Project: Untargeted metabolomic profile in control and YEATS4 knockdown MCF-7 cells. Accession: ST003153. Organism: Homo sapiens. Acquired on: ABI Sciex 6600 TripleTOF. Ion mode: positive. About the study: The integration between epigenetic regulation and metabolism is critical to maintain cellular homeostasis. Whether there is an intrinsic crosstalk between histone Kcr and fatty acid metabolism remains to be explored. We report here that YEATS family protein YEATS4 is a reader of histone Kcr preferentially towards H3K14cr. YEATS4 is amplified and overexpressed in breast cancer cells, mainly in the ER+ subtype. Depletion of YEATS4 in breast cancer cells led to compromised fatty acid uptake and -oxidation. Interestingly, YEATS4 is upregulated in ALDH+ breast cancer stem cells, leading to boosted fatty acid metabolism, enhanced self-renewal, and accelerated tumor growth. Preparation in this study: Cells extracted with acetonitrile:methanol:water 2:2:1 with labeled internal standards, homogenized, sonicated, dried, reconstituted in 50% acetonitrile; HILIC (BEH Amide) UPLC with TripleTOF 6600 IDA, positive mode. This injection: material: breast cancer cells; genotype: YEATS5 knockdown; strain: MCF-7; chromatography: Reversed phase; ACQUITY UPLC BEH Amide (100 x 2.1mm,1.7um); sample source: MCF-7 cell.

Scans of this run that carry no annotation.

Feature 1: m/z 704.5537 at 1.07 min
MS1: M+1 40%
m/z,abundance
184.0795,100.00
704.5565,69.48

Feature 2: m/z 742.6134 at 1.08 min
m/z,abundance
184.0795,55.42
601.5418,7.61
704.5527,100.00

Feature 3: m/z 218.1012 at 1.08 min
m/z,abundance
43.0535,5.53
44.0505,5.53
57.0713,5.53
58.0662,5.53
58.9973,8.30
70.0679,8.30
83.0527,5.53
86.9906,5.53
88.0780,13.83
102.0932,11.07
106.0891,8.30
118.0693,11.07
131.0697,8.30
144.0852,5.53
145.0789,100.00
147.0610,11.07
154.0792,5.53
200.2080,8.30

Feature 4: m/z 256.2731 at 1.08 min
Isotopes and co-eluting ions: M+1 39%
m/z,abundance
45.0335,100.00
52.0240,3.10
57.0745,6.20
60.0861,6.20
67.0576,3.10
69.0750,3.10
70.0644,3.10
71.0489,3.10
73.0650,3.10
74.0594,6.20
81.0731,9.31
82.1013,3.10
87.0496,3.10
88.0780,12.41
89.0607,93.36
91.0760,3.10
93.0690,3.10
95.0248,3.10
102.0960,6.20
115.0620,6.20
133.0935,15.52
145.0805,6.20

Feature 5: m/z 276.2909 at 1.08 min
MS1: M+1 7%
m/z,abundance
42.0342,3.01
44.0496,3.76
57.0713,7.38
58.0780,3.76
70.0679,4.51
71.0702,6.05
84.0805,10.07
86.0989,4.08
88.0767,10.96
89.0819,8.99
90.0835,3.01
91.0558,6.09
102.0918,5.95
105.0725,9.39
106.0876,7.60
107.0917,7.06
108.0932,7.85
117.0697,9.06
129.0726,3.76
202.1655,3.01
258.2766,14.18
276.2896,100.00

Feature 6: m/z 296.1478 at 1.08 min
m/z,abundance
59.0513,26.32
87.0470,26.32
115.1027,5.26
121.0984,5.26
122.9239,5.26
124.0656,5.26
128.9401,5.26
129.0582,5.26
130.0612,5.26
131.0424,5.26
132.0885,10.53
133.0546,10.53
136.0639,10.53
137.0970,5.26
143.1118,10.53
149.0240,32.32
150.0810,100.00
159.1159,10.53
159.8436,10.53
237.8592,10.53
258.2359,15.78
276.2990,26.32

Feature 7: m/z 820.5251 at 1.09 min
m/z,abundance
86.0950,3.79
184.0814,100.00
185.0915,3.79
274.2866,3.79
387.7113,3.79
437.8442,3.79
489.9473,3.79
572.6641,3.79
590.4189,3.79
678.5871,3.79
679.5942,23.15
705.9636,3.79
724.4169,3.79
761.4832,3.79
765.5645,5.68
767.0001,3.79
793.4891,5.68
802.5767,7.58
818.0667,3.79

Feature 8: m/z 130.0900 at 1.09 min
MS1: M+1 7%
m/z,abundance
70.0667,100.00
77.0398,3.04

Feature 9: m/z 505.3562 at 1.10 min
m/z,abundance
70.0667,8.09
88.0766,10.79
104.8522,5.40
130.0917,100.00
270.2932,8.09
288.2982,55.86
293.3070,5.40
302.6956,5.40
376.2878,8.09
497.5042,5.40

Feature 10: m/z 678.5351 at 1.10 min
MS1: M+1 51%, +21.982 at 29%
m/z,abundance
86.0976,5.15
184.0776,100.00
678.5395,36.06

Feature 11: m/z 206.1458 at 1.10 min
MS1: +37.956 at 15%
m/z,abundance
41.0406,14.78
42.0297,7.39
43.0194,14.78
56.0135,14.78
57.0734,22.18
58.0651,45.43
59.0480,14.78
65.9722,7.39
67.0634,7.39
69.0704,22.18
71.0501,7.39
74.0267,29.57
76.0782,100.00
84.0470,22.18
85.0653,14.78
87.9659,7.39
95.0522,29.57
97.0687,7.39
98.1002,7.39
122.0653,14.78
170.1263,14.78
188.1344,14.78

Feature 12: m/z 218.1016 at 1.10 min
m/z,abundance
43.0554,3.72
70.0667,4.96
88.0780,7.79
106.0920,4.96
117.0590,3.72
118.0693,12.68
130.0708,3.72
145.0788,100.00
147.0678,3.72
200.2080,3.72

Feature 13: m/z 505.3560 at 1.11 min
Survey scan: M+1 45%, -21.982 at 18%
m/z,abundance
42.9181,4.11
70.0703,8.22
81.0655,4.11
87.9778,4.11
96.0123,4.11
121.8496,4.11
130.0885,100.00
133.0773,4.11
140.9796,4.11
144.0768,4.11
145.0822,16.44
146.8344,4.11
152.9074,4.11
157.0520,4.11
175.8842,4.11
179.1083,4.11
194.1125,4.11
267.7255,4.11
289.1651,4.11
303.0600,4.11
303.9831,4.11
376.2659,12.33

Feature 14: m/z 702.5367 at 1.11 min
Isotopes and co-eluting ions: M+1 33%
m/z,abundance
184.0795,100.00
561.5129,7.71
702.5323,55.62

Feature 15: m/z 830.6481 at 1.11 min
m/z,abundance
184.0757,100.00
702.5435,13.54
771.5176,7.82
794.5068,3.29

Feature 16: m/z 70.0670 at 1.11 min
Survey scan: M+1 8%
m/z,abundance
40.3279,33.33
41.0397,28.56
41.6995,33.33
42.0333,33.33
43.0553,28.56
45.9053,28.56
54.9749,28.56
55.5233,28.56
56.5903,28.56
56.7299,28.56
57.4051,28.56
57.7774,28.56
58.3234,28.56
60.0011,28.56
61.0990,28.56
61.2980,28.56
61.7930,28.56
62.2280,28.56
62.7913,28.56
65.1744,28.56
66.6508,28.56
70.0678,100.00

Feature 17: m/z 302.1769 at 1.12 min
m/z,abundance
70.0667,3.25
88.0779,6.77
106.0904,5.78
256.2701,12.94
274.2817,100.00

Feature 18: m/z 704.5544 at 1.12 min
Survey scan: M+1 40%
m/z,abundance
184.0813,100.00
704.5521,75.34

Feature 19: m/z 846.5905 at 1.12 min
m/z,abundance
184.0794,70.31
704.5521,100.00

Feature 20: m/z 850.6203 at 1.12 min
m/z,abundance
156.8618,11.86
163.8788,11.86
175.9810,11.86
182.8345,11.86
184.0794,100.00
185.0856,23.73
193.8892,23.73
203.0455,11.86
234.1370,11.86
275.9928,11.86
341.6766,11.86
483.5782,23.73
577.5403,23.73
634.1127,23.73
675.4709,23.73
726.5398,23.73
752.5504,23.73
815.2506,23.73
817.5836,35.58
818.6127,23.73
832.6290,47.46
846.6334,35.58

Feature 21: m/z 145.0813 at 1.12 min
m/z,abundance
41.0397,12.95
44.0141,12.95
45.9910,12.95
53.0498,12.95
57.9088,12.95
58.0329,12.95
59.9379,12.95
61.0474,12.95
62.9328,100.00
67.0737,12.95
68.9559,12.95
70.0678,15.11
73.0013,12.95
77.0385,12.95
77.9292,12.95
79.9331,12.95
80.0349,12.95
91.0571,15.11
103.9575,30.22
118.0707,45.31
128.0574,15.11
131.9722,15.11

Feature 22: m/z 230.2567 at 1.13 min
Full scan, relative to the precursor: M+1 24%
m/z,abundance
57.0713,50.00
62.9284,50.00
69.0691,50.00
72.0820,50.00
82.0643,100.00
85.0704,50.00
86.1106,50.00
91.0531,50.00
105.0551,50.00
108.0448,50.00
123.0578,50.00
126.0930,50.00
142.0377,50.00
157.0783,50.00
158.0715,42.85
158.9066,42.85
170.0766,50.00
171.0604,50.00
185.0799,50.00
210.1537,50.00
213.0730,100.00
230.2545,100.00

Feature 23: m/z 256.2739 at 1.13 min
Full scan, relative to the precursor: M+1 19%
m/z,abundance
41.0415,7.59
41.9987,6.51
43.0563,15.19
44.9147,6.51
45.0353,100.00
45.9996,6.51
54.0225,6.51
62.9172,7.59
70.0655,7.59
88.0805,7.59
89.0632,54.44
102.0917,7.59
115.9909,7.59
133.0950,15.19
148.0493,7.59
168.0483,6.51
169.2090,6.51
170.1774,7.59
184.8066,7.59
206.0826,7.59
225.8824,7.59
239.1656,7.59

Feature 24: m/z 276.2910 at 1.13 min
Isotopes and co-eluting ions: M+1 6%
m/z,abundance
43.0544,5.12
55.0562,2.05
57.0723,5.12
58.0747,2.05
70.0667,5.87
71.0678,4.10
72.0724,2.05
73.0949,2.05
84.0804,2.05
86.0949,2.05
88.0792,10.92
89.0805,12.50
90.0821,4.10
91.0625,2.05
103.1009,3.07
105.0753,3.07
106.0875,5.12
107.0916,5.12
108.0960,5.12
256.2701,3.07
258.2763,18.57
276.2917,100.00

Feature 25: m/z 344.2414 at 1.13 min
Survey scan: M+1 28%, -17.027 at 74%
m/z,abundance
45.0353,43.14
57.0723,14.38
88.0792,43.14
89.0619,71.92
90.0834,14.38
91.0705,14.38
98.9860,88.72
106.0890,14.38
133.0950,43.14
134.0256,14.38
170.0840,14.38
177.1069,14.38
214.2357,14.38
227.8319,12.33
232.2441,14.38
237.0880,14.38
258.2289,28.76
276.2894,100.00
293.1215,14.38
298.2689,14.38
326.0977,14.38
327.0857,28.76

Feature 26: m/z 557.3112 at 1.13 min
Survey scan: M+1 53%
m/z,abundance
45.0184,25.00
121.0998,25.00
129.0533,25.00
133.0901,25.00
141.0713,25.00
155.0243,25.00
173.0273,25.00
197.0605,25.00
229.0618,25.00
241.1737,25.00
257.1054,25.00
261.0369,50.00
276.1679,25.00
293.2418,50.00
311.2393,25.00
344.3054,21.42
346.3189,21.42
355.0775,50.00
360.3029,21.42
366.7714,25.00
385.2823,100.00
444.8439,25.00

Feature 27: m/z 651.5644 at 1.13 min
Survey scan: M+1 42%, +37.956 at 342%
m/z,abundance
101.1086,16.03
123.9465,16.03
157.8984,16.03
184.0870,32.06
222.2829,16.03
224.0717,16.03
239.1613,16.03
249.7184,16.03
316.7227,16.03
330.6946,16.03
370.1624,13.75
424.0881,16.03
435.2393,32.06
439.6895,13.75
441.1790,13.75
445.1967,13.75
445.7959,13.75
454.9341,16.03
480.9179,16.03
530.3470,16.03
555.5076,16.03
651.5649,100.00

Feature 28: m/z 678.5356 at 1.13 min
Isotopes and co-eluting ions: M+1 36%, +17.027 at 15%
m/z,abundance
184.0794,100.00
678.5316,51.03

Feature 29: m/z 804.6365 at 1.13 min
m/z,abundance
184.0813,100.00

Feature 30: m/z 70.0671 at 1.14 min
m/z,abundance
40.0126,5.79
41.0442,5.79
42.0369,11.05
43.0563,11.05
44.0514,11.05
45.7635,5.79
46.8538,5.79
47.5770,5.79
47.8382,5.79
48.7778,5.79
49.1890,5.79
49.4732,5.79
50.1179,5.79
50.4238,5.79
51.0805,5.79
51.2313,5.79
51.7507,5.79
53.0150,11.05
54.0153,5.79
62.8793,11.05
68.0510,11.05
70.0679,100.00

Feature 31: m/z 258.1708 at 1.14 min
m/z,abundance
57.0692,4.21
58.0661,4.21
70.0667,100.00
76.0781,3.21
144.0851,55.18

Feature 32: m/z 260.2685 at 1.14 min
m/z,abundance
41.0406,19.26
57.0713,29.34
67.0553,19.26
69.0715,48.59
70.0702,38.52
71.0856,19.26
86.0963,69.68
88.0779,100.00
95.0850,19.26
106.0905,29.34
117.0589,19.26
135.0836,19.26
145.0889,19.26
146.0588,19.26
155.9847,19.26
163.0828,19.26
180.1083,19.26
194.1927,29.34
207.1432,19.26
208.1051,29.34
242.1328,29.34
242.2619,29.34

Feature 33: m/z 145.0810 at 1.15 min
m/z,abundance
43.0544,5.76
62.9306,100.00
77.0410,5.76
78.0372,5.76
80.0714,5.76
89.9448,5.76
91.0598,11.52
100.0501,5.76
103.9589,14.40
117.0620,11.52
118.0677,45.68
128.0527,5.76
131.9657,11.52

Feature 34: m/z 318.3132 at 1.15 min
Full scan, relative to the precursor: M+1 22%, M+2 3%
m/z,abundance
57.0713,5.32
70.0667,7.17
88.0779,20.74
102.0945,10.88
256.2746,100.00
300.3015,7.35
318.3105,68.02

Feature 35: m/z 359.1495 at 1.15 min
m/z,abundance
81.0743,50.00
104.0736,50.00
115.0861,25.00
117.0589,100.00
123.0423,50.00
135.1228,25.00
139.9319,25.00
151.0397,25.00
154.1001,25.00
157.0784,25.00
161.0968,25.00
163.0756,25.00
165.1081,25.00
166.0412,25.00
169.1030,25.00
171.1230,50.00
179.0367,25.00
185.0875,25.00
238.0975,50.00
243.1069,75.00
285.1094,75.00
342.1158,50.00

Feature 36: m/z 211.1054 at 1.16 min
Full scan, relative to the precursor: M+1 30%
m/z,abundance
54.9801,4.10
74.9814,4.10
80.0601,4.10
96.0770,4.10
98.9916,4.10
110.0643,4.10
113.0313,4.10
123.0563,4.10
126.1293,4.10
134.0647,12.32
147.0149,4.10
155.0716,3.52
157.9744,3.52
159.9216,3.52
168.0629,4.10
179.9141,4.10
183.0816,4.10
184.0927,8.21
187.9704,4.10
194.0751,8.21
195.0769,4.10
211.1042,100.00

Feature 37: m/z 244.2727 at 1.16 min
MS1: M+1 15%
m/z,abundance
42.9282,5.76
43.0544,5.76
47.9617,5.76
57.0734,17.29
58.0661,17.29
58.9951,5.76
71.0879,5.76
72.0856,5.76
74.0303,5.76
76.0769,11.52
79.0560,5.76
83.0527,5.76
89.0195,5.76
93.0744,5.76
99.0489,5.76
122.0248,5.76
123.0734,5.76
130.0691,37.87
144.0649,5.76
182.9770,5.76
211.1103,11.52
244.2719,100.00

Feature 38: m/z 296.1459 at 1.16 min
m/z,abundance
45.0344,50.00
57.0702,75.00
59.0491,25.00
69.0306,25.00
70.0655,25.00
87.0443,50.00
101.0676,25.00
123.0126,25.00
123.1202,50.00
123.9356,25.00
135.1310,25.00
147.8767,25.00
149.0308,100.00
150.0826,100.00
153.8123,25.00
170.8657,25.00
186.8930,21.42
187.0121,21.42
188.1208,21.42
188.8926,21.42
244.2828,25.00
251.7279,25.00

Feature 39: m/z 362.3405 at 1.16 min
m/z,abundance
67.0541,17.43
95.8980,34.86
110.1070,17.43
122.0683,17.43
136.0589,17.43
141.0696,17.43
147.0865,17.43
153.0151,17.43
163.1259,17.43
172.0581,17.43
227.1812,17.43
231.9059,17.43
244.9664,17.43
256.2814,52.29
261.0369,34.86
273.0937,17.43
274.1049,17.43
300.3088,52.29
338.0649,17.43
344.3185,17.43
355.0616,52.29
362.3359,100.00

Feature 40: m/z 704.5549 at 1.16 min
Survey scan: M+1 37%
m/z,abundance
184.0794,100.00
704.5559,61.72

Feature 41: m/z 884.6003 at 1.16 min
m/z,abundance
184.0794,76.12
704.5597,100.00

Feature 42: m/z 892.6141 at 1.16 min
m/z,abundance
139.9385,3.87
143.0629,7.73
145.8975,3.87
153.9361,3.87
162.9572,3.87
165.9724,3.87
174.1067,3.87
184.0813,30.03
236.0591,3.87
278.8462,3.87
300.2869,3.87
301.2130,3.87
304.6938,3.87
308.8192,3.87
310.0083,3.87
405.9746,3.87
416.3186,3.87
442.9874,3.87
557.1021,7.73
833.5905,7.73
838.2144,7.73
884.6387,100.00

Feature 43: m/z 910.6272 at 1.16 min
m/z,abundance
157.1594,5.76
158.0804,5.76
160.0638,5.76
165.9199,5.76
171.9697,5.76
177.0247,5.76
178.1896,5.76
184.0794,100.00
185.0780,5.76
188.8926,5.76
237.7810,5.76
240.2645,5.76
262.0665,11.51
290.1886,5.76
293.1215,5.76
298.7837,5.76
300.1822,5.76
316.2378,5.76
427.7950,11.51
855.6207,17.26
892.6993,11.51
907.8076,17.26

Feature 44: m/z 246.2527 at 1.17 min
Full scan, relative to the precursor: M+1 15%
m/z,abundance
42.0342,6.07
43.0544,18.21
44.0486,12.14
55.0562,6.07
57.0723,24.28
58.0694,12.14
58.9940,18.21
67.0576,12.14
69.0703,30.35
70.0667,51.46
71.0891,12.14
81.0718,12.14
83.0860,12.14
86.9958,12.14
88.0779,77.15
102.0931,12.14
106.0919,18.21
136.0655,24.28
142.1718,18.21
184.2148,12.14
228.2437,64.16
246.2527,100.00

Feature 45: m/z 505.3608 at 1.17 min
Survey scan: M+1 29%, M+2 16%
m/z,abundance
70.0643,7.23
98.9874,3.61
130.0900,100.00
133.0885,3.61
365.2281,3.61
376.2738,14.71
377.1931,3.61
505.3619,5.42

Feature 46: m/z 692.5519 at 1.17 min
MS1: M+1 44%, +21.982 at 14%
m/z,abundance
184.0794,100.00
692.5547,49.39

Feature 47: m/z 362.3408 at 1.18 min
m/z,abundance
45.0363,4.54
51.9349,4.54
69.0715,4.54
130.0884,4.54
132.1046,11.36
139.1749,4.54
146.1285,6.82
167.0915,4.54
212.2452,4.54
225.0026,4.54
227.1877,4.54
256.2725,21.42
300.3017,86.38
306.2193,4.54
315.1143,4.54
344.3239,4.54
362.3414,100.00

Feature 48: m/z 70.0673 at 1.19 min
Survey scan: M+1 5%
m/z,abundance
41.0388,18.64
42.0388,6.21
43.0554,6.21
44.0505,5.33
45.0618,5.33
46.0044,5.33
48.9321,5.33
51.0233,6.21
51.9531,5.33
52.7125,6.21
53.0150,5.33
53.7729,5.33
54.6742,5.33
55.1189,5.33
55.3978,5.33
55.5255,5.33
56.1903,5.33
56.5364,5.33
56.8941,6.21
58.5856,6.21
68.0568,6.21
70.0667,100.00

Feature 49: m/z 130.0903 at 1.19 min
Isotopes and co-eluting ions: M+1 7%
m/z,abundance
70.0667,100.00

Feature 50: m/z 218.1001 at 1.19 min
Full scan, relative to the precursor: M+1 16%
m/z,abundance
70.0655,29.10
88.0793,4.22
91.0558,3.08
118.0677,13.85
145.0805,100.00
147.0576,5.04

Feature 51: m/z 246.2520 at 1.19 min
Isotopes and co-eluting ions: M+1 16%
m/z,abundance
41.0406,4.19
42.0360,4.19
43.0572,13.32
44.0515,6.29
55.0573,4.19
57.0713,30.83
58.9973,8.39
62.0640,4.19
67.0553,6.29
69.0739,6.29
70.0679,40.43
71.0903,4.19
88.0779,59.13
102.0931,17.97
106.0876,50.88
136.0655,10.48
142.1651,8.39
145.0805,10.48
200.1542,6.29
202.2274,6.29
228.2395,31.88
246.2550,100.00

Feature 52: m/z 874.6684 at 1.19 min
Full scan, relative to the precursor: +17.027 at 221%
m/z,abundance
184.0757,55.57
185.7785,11.11
201.8798,11.11
202.2194,11.11
218.1309,11.11
228.2459,11.11
229.8773,11.11
235.2890,11.11
238.2104,11.11
240.0686,11.11
246.2639,22.22
261.8619,11.11
269.2130,11.11
278.1216,11.11
291.3463,11.11
296.0693,22.22
577.5339,22.22
601.5623,22.22
731.5644,33.33
819.5986,22.22
856.6122,22.22
874.6564,100.00

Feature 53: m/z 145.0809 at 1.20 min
m/z,abundance
41.0379,8.26
42.0451,8.26
43.0544,8.26
44.0141,8.26
49.0402,8.26
50.9340,8.26
52.0503,8.26
54.0783,8.26
55.0302,8.26
56.9291,8.26
58.0629,8.26
60.9980,8.26
61.9832,8.26
62.9295,100.00
65.9504,8.26
70.0725,9.63
85.0769,9.63
91.0571,28.91
103.9589,38.53
117.0650,19.26
118.0738,38.53
131.9673,28.91

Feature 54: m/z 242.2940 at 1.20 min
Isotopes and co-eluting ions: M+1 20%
m/z,abundance
41.0406,25.00
43.9806,21.42
46.0673,50.00
47.0714,21.42
57.0713,50.00
71.0855,25.00
81.0717,50.00
91.0531,50.00
128.1513,25.00
144.1407,21.42
145.0838,21.42
149.1354,21.42
151.0552,21.42
154.1715,21.42
158.1086,21.42
161.0896,21.42
163.8212,21.42
166.8153,21.42
179.8575,25.00
206.0745,25.00
212.2471,25.00
242.2968,100.00

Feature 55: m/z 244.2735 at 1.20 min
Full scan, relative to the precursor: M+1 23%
m/z,abundance
41.0397,10.24
57.0702,10.24
58.0661,43.90
69.0726,5.12
71.0855,15.37
72.0808,5.12
76.0806,5.12
85.1015,5.12
112.0548,5.12
130.0723,100.00
135.0885,5.12
143.0629,5.12
144.0800,5.12
155.0575,5.12
156.0180,5.12
173.0790,5.12
206.2420,5.12
214.8821,5.12
218.2262,5.12
226.2669,5.12
242.3077,5.12
244.2740,66.70

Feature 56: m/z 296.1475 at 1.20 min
m/z,abundance
45.0334,17.58
59.0491,35.16
69.0364,17.58
73.0553,17.58
76.0757,17.58
87.0521,35.16
93.0445,17.58
101.0563,17.58
133.0577,17.58
149.0325,35.16
150.0843,35.16
164.1001,100.00
165.0701,17.58
187.9608,15.06
188.7747,15.06
189.0799,15.06
189.2094,15.06
190.2160,15.06
196.0989,15.06
197.1117,15.06
233.0651,17.58
244.2718,35.16

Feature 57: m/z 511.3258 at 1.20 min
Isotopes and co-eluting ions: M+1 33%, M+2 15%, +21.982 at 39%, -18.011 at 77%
m/z,abundance
57.0734,6.46
59.9662,6.46
69.0726,6.46
71.0879,19.38
81.0679,6.46
85.9958,6.46
101.0647,6.46
105.1113,6.46
121.1013,6.46
122.1024,6.46
125.0599,6.46
129.0581,19.38
133.9443,6.46
135.1244,6.46
136.0638,12.93
149.1131,6.46
154.9840,6.46
162.1061,6.46
164.0983,6.46
174.9366,6.46
339.3011,100.00
411.3696,12.93

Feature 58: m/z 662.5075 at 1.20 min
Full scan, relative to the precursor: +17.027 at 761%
m/z,abundance
57.0882,8.27
71.9520,8.27
77.8833,8.27
89.0646,8.27
109.1138,8.27
121.0735,8.27
136.0654,8.27
138.1487,8.27
145.1362,8.27
157.8631,16.54
169.0152,8.27
175.9772,8.27
184.0831,33.08
204.1222,8.27
230.2907,8.27
234.0015,8.27
237.1421,8.27
280.2795,16.54
280.9929,16.54
287.3466,8.27
339.3011,16.54
521.4839,100.00

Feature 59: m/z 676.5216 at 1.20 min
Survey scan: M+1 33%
m/z,abundance
184.0793,100.00
257.2789,4.61
521.4743,4.61
535.4891,34.35
676.5268,42.70

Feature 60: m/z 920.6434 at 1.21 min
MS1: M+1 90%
m/z,abundance
140.8927,25.00
163.9076,25.00
167.8334,25.00
184.0793,25.00
207.0319,25.00
212.1324,25.00
235.8345,25.00
262.0277,25.00
267.1805,25.00
281.3298,25.00
282.2168,25.00
310.9492,25.00
327.2051,25.00
345.7933,25.00
372.1198,25.00
420.9335,25.00
449.3994,25.00
497.4504,25.00
535.4988,25.00
676.5195,100.00
732.5905,50.00
777.1874,50.00
